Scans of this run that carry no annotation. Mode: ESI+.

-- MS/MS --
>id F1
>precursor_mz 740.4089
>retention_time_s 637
No. | m/z (Th) | relative abundance
:-: | :-: | :-:
1 | 122.057 | 3
2 | 123.065 | 4
3 | 176.104 | 3
4 | 206.114 | 5
5 | 241.120 | 3
6 | 286.142 | 2
7 | 312.194 | 6
8 | 314.172 | 5
9 | 406.234 | 3
10 | 430.234 | 5
11 | 448.245 | 82
12 | 449.249 | 20
13 | 450.253 | 4
14 | 664.395 | 44
15 | 665.398 | 18
16 | 666.403 | 5
17 | 740.409 | 100

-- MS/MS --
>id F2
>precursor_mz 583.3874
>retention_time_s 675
No. | m/z (Th) | relative abundance
:-: | :-: | :-:
1 | 284.200 | 100
2 | 285.203 | 17
3 | 300.195 | 55
4 | 301.198 | 10

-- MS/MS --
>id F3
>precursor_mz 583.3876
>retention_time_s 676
No. | m/z (Th) | relative abundance
:-: | :-: | :-:
1 | 284.200 | 100
2 | 285.203 | 18
3 | 300.195 | 56
4 | 301.198 | 10

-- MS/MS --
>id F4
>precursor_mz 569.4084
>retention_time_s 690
No. | m/z (Th) | relative abundance
:-: | :-: | :-:
1 | 284.200 | 100
2 | 285.203 | 21
3 | 286.215 | 79
4 | 287.219 | 11

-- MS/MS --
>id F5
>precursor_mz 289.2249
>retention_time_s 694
No. | m/z (Th) | relative abundance
:-: | :-: | :-:
1 | 173.083 | 9
2 | 174.086 | 13
3 | 175.090 | 2
4 | 186.091 | 2
5 | 187.094 | 4
6 | 286.216 | 3
7 | 287.219 | 100

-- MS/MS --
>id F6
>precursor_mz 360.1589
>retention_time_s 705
No. | m/z (Th) | relative abundance
:-: | :-: | :-:
1 | 231.081 | 5
2 | 259.076 | 8
3 | 317.104 | 33
4 | 318.110 | 6
5 | 360.158 | 100

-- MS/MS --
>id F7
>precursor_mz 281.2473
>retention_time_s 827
No. | m/z (Th) | relative abundance
:-: | :-: | :-:
1 | 149.022 | 33
2 | 173.083 | 100
3 | 184.075 | 37
4 | 186.090 | 11
5 | 198.091 | 15
6 | 212.107 | 23

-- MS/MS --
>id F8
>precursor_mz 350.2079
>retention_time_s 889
No. | m/z (Th) | relative abundance
:-: | :-: | :-:
1 | 131.001 | 8
2 | 313.203 | 5
3 | 313.274 | 7
4 | 350.208 | 100

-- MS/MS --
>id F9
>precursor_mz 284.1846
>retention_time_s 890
No. | m/z (Th) | relative abundance
:-: | :-: | :-:
1 | 130.064 | 9
2 | 144.079 | 25
3 | 159.068 | 12
4 | 160.073 | 5
5 | 172.075 | 32
6 | 173.083 | 87
7 | 174.087 | 13
8 | 183.066 | 27
9 | 184.074 | 26
10 | 185.079 | 6
11 | 186.091 | 36
12 | 187.096 | 11
13 | 197.083 | 7
14 | 198.091 | 100
15 | 199.096 | 21
16 | 200.070 | 27
17 | 212.107 | 11
18 | 214.086 | 9
19 | 226.122 | 8
20 | 228.101 | 20
21 | 242.116 | 10
22 | 268.169 | 6
23 | 269.177 | 34
24 | 282.278 | 22

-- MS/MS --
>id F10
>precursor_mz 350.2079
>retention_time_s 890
No. | m/z (Th) | relative abundance
:-: | :-: | :-:
1 | 131.002 | 4
2 | 313.272 | 3
3 | 350.207 | 100

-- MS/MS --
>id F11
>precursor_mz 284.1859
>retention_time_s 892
No. | m/z (Th) | relative abundance
:-: | :-: | :-:
1 | 130.063 | 6
2 | 144.081 | 22
3 | 159.067 | 12
4 | 172.075 | 30
5 | 173.083 | 100
6 | 174.088 | 20
7 | 183.067 | 19
8 | 184.075 | 16
9 | 185.080 | 7
10 | 186.091 | 33
11 | 187.097 | 11
12 | 198.091 | 81
13 | 199.096 | 21
14 | 200.069 | 23
15 | 212.106 | 14
16 | 214.085 | 8
17 | 226.121 | 5
18 | 228.101 | 16
19 | 242.116 | 7
20 | 269.177 | 22
21 | 282.278 | 19

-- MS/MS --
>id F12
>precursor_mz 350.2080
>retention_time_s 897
No. | m/z (Th) | relative abundance
:-: | :-: | :-:
1 | 131.002 | 1
2 | 350.208 | 100

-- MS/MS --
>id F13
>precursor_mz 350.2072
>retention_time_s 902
No. | m/z (Th) | relative abundance
:-: | :-: | :-:
1 | 131.001 | 2
2 | 350.208 | 100

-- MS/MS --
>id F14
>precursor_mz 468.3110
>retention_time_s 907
No. | m/z (Th) | relative abundance
:-: | :-: | :-:
1 | 160.075 | 2
2 | 172.076 | 6
3 | 173.083 | 10
4 | 174.089 | 4
5 | 176.070 | 4
6 | 184.076 | 2
7 | 186.090 | 6
8 | 187.096 | 2
9 | 198.090 | 4
10 | 200.071 | 5
11 | 202.086 | 2
12 | 228.102 | 4
13 | 282.184 | 3
14 | 300.195 | 100
15 | 301.198 | 18
16 | 468.308 | 46

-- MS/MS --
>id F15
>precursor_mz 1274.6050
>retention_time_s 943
No. | m/z (Th) | relative abundance
:-: | :-: | :-:
1 | 525.179 | 2
2 | 581.241 | 42
3 | 582.244 | 12
4 | 583.247 | 3
5 | 637.303 | 100
6 | 638.307 | 34
7 | 639.309 | 7
8 | 1274.602 | 36

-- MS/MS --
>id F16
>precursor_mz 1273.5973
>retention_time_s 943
No. | m/z (Th) | relative abundance
:-: | :-: | :-:
1 | 581.241 | 16
2 | 582.245 | 4
3 | 637.304 | 100
4 | 638.307 | 36
5 | 639.310 | 7
6 | 1273.599 | 32

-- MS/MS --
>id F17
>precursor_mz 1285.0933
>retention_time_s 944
No. | m/z (Th) | relative abundance
:-: | :-: | :-:
1 | 581.243 | 10
2 | 637.303 | 100
3 | 638.307 | 40
4 | 639.309 | 7
5 | 659.284 | 77
6 | 660.288 | 25
7 | 661.290 | 6
8 | 966.444 | 12
9 | 966.945 | 15
10 | 967.440 | 6
11 | 967.950 | 5
12 | 1273.600 | 48
13 | 1274.602 | 33
14 | 1275.604 | 12
15 | 1285.093 | 26

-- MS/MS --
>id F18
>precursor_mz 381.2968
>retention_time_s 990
No. | m/z (Th) | relative abundance
:-: | :-: | :-:
1 | 379.243 | 4
2 | 381.296 | 100

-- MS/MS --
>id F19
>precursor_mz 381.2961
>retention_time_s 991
No. | m/z (Th) | relative abundance
:-: | :-: | :-:
1 | 379.242 | 6
2 | 381.296 | 100

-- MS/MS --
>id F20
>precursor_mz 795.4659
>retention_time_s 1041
No. | m/z (Th) | relative abundance
:-: | :-: | :-:
1 | 300.195 | 100
2 | 301.198 | 21
3 | 795.464 | 22

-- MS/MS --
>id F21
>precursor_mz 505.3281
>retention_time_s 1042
No. | m/z (Th) | relative abundance
:-: | :-: | :-:
1 | 286.179 | 4
2 | 505.326 | 100

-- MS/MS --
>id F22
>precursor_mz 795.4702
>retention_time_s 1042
No. | m/z (Th) | relative abundance
:-: | :-: | :-:
1 | 300.195 | 100
2 | 301.198 | 18
3 | 795.466 | 20

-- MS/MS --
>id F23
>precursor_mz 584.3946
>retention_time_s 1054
No. | m/z (Th) | relative abundance
:-: | :-: | :-:
1 | 111.043 | 4
2 | 146.095 | 5
3 | 167.142 | 5
4 | 179.071 | 2
5 | 191.070 | 3
6 | 206.189 | 6
7 | 218.190 | 3
8 | 232.205 | 12
9 | 244.205 | 9
10 | 245.211 | 5
11 | 262.216 | 100
12 | 263.219 | 18
13 | 272.200 | 3
14 | 289.180 | 10
15 | 290.212 | 6
16 | 584.391 | 30

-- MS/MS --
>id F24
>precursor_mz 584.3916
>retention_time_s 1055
No. | m/z (Th) | relative abundance
:-: | :-: | :-:
1 | 111.043 | 5
2 | 146.095 | 6
3 | 149.020 | 3
4 | 167.143 | 3
5 | 179.069 | 3
6 | 183.028 | 3
7 | 206.191 | 6
8 | 232.206 | 10
9 | 244.205 | 8
10 | 245.212 | 4
11 | 262.215 | 100
12 | 263.220 | 15
13 | 289.178 | 11
14 | 290.212 | 5
15 | 584.391 | 28

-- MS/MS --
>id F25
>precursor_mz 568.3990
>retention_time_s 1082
No. | m/z (Th) | relative abundance
:-: | :-: | :-:
1 | 146.097 | 9
2 | 149.022 | 5
3 | 167.033 | 6
4 | 167.142 | 5
5 | 206.190 | 8
6 | 232.204 | 8
7 | 244.206 | 14
8 | 245.210 | 4
9 | 262.216 | 100
10 | 263.219 | 18
11 | 289.177 | 15
12 | 568.396 | 25

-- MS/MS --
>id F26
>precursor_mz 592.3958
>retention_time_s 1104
No. | m/z (Th) | relative abundance
:-: | :-: | :-:
1 | 106.064 | 4
2 | 246.221 | 48
3 | 247.224 | 6
4 | 264.233 | 11
5 | 311.161 | 7
6 | 329.173 | 46
7 | 330.176 | 9
8 | 342.240 | 12
9 | 592.395 | 100

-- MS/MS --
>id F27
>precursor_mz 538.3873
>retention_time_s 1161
No. | m/z (Th) | relative abundance
:-: | :-: | :-:
1 | 214.123 | 5
2 | 215.131 | 10
3 | 240.136 | 9
4 | 268.169 | 12
5 | 326.247 | 100
6 | 327.250 | 22
7 | 328.262 | 10
8 | 538.387 | 51

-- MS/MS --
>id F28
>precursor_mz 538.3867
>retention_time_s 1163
No. | m/z (Th) | relative abundance
:-: | :-: | :-:
1 | 214.122 | 7
2 | 215.129 | 9
3 | 228.137 | 2
4 | 240.137 | 5
5 | 241.142 | 4
6 | 268.168 | 7
7 | 314.210 | 2
8 | 326.247 | 100
9 | 327.250 | 25
10 | 328.261 | 10
11 | 538.386 | 5

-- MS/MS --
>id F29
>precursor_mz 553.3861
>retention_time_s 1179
No. | m/z (Th) | relative abundance
:-: | :-: | :-:
1 | 268.169 | 5
2 | 269.173 | 6
3 | 313.180 | 16
4 | 553.387 | 100

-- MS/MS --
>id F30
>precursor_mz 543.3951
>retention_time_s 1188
No. | m/z (Th) | relative abundance
:-: | :-: | :-:
1 | 104.992 | 11
2 | 289.174 | 24
3 | 290.178 | 3
4 | 317.206 | 100
5 | 318.210 | 15
6 | 543.396 | 7

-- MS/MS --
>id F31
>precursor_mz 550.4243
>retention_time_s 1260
No. | m/z (Th) | relative abundance
:-: | :-: | :-:
1 | 268.170 | 3
2 | 300.195 | 100
3 | 301.198 | 18
4 | 550.422 | 27

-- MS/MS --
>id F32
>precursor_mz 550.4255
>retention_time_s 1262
No. | m/z (Th) | relative abundance
:-: | :-: | :-:
1 | 268.169 | 4
2 | 300.195 | 100
3 | 301.199 | 19
4 | 550.422 | 29

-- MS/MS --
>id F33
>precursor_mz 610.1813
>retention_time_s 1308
No. | m/z (Th) | relative abundance
:-: | :-: | :-:
1 | 73.046 | 100
2 | 74.047 | 9
3 | 147.065 | 53
4 | 149.044 | 40
5 | 167.055 | 8
6 | 221.084 | 67
7 | 222.085 | 14
8 | 239.094 | 33
9 | 240.096 | 6
10 | 266.998 | 52
11 | 267.998 | 13
12 | 268.982 | 8
13 | 281.050 | 46
14 | 282.051 | 13
15 | 283.047 | 6
16 | 285.009 | 52
17 | 286.010 | 11
18 | 299.061 | 38
19 | 300.060 | 8
20 | 326.965 | 8
21 | 344.978 | 7
22 | 355.069 | 96
23 | 356.069 | 28
24 | 357.066 | 13
25 | 400.983 | 17
26 | 418.996 | 6
27 | 577.121 | 7
28 | 610.180 | 74

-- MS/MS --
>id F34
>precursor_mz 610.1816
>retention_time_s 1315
No. | m/z (Th) | relative abundance
:-: | :-: | :-:
1 | 73.046 | 76
2 | 147.065 | 38
3 | 149.044 | 33
4 | 167.055 | 10
5 | 221.084 | 54
6 | 222.084 | 10
7 | 225.043 | 8
8 | 239.094 | 37
9 | 266.999 | 45
10 | 267.999 | 9
11 | 281.050 | 40
12 | 282.052 | 9
13 | 283.049 | 5
14 | 285.009 | 43
15 | 286.009 | 7
16 | 299.061 | 28
17 | 300.061 | 6
18 | 326.966 | 6
19 | 344.977 | 6
20 | 355.069 | 100
21 | 356.071 | 32
22 | 357.066 | 12
23 | 371.100 | 5
24 | 400.982 | 15
25 | 415.033 | 6
26 | 418.994 | 8
27 | 577.125 | 6
28 | 610.181 | 91

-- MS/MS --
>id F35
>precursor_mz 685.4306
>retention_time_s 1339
No. | m/z (Th) | relative abundance
:-: | :-: | :-:
1 | 137.068 | 1
2 | 685.432 | 100

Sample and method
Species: Burkholderia thailandensis
Acquired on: impact II
Preparation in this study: Ethyl acetate extraction of cultures (solid phase extraction C18 for Burkholderia); reverse phase C18 LC-MS on a Bruker impact II, positive electrospray; sulfadimethoxine internal standard.
Material: bacterial culture extract
